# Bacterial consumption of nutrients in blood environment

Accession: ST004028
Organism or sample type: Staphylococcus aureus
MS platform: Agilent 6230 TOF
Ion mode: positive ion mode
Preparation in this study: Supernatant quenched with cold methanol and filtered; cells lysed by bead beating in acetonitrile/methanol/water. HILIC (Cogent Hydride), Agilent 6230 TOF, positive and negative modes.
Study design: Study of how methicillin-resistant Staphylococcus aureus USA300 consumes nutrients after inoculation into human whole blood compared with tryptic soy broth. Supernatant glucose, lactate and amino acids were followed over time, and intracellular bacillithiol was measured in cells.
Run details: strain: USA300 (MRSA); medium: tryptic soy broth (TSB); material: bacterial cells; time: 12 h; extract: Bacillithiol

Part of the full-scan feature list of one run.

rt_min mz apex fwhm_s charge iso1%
9.65 286.180 7.2e3 36 - -
9.66 199.120 4.3e4 53 - -
9.66 254.167 3.8e4 12 - -
9.66 83.058 2.0e4 67 - -
9.66 96.078 1.2e4 51 - -
9.68 301.180 1.1e4 10 - -
9.68 255.167 6.0e3 9 - -
9.68 457.355 6.0e3 11 - -
9.70 186.225 3.2e4 164 - -
9.70 200.130 1.5e4 55 - -
9.70 541.248 1.4e4 71 - -
9.70 321.148 9.5e3 18 - -
9.70 438.385 9.2e3 146 - -
9.70 188.205 8.5e3 129 - -
9.70 520.350 6.2e3 84 - -
9.70 578.391 6.0e3 95 - -
9.70 551.360 5.8e3 22 - -
9.71 206.134 2.9e4 23 - -
9.71 88.109 2.5e4 138 - -
9.71 184.098 1.4e4 57 - -
9.71 256.053 1.0e4 64 - -
9.71 715.310 7.9e3 23 - -
9.71 638.256 5.7e3 21 - -
9.71 515.172 5.7e3 17 - -
9.73 186.116 1.5e4 57 - -
9.73 524.401 8.1e3 45 - -
9.73 394.247 7.1e3 31 - -
9.73 861.191 7.1e3 26 - -
9.73 104.071 6.8e3 60 - -
9.73 218.154 5.8e3 23 - -
9.75 629.298 1.6e4 77 - -
9.75 203.108 1.2e4 10 - -
9.75 430.249 1.0e4 229 - -
9.75 321.148 9.9e3 46 - -
9.75 86.060 8.1e3 63 - -
9.75 544.162 7.6e3 47 - -
9.75 329.292 6.4e3 12 - -
9.75 451.308 5.9e3 70 - -
9.75 441.234 5.5e3 16 - -
9.76 277.069 4.4e4 24 - -
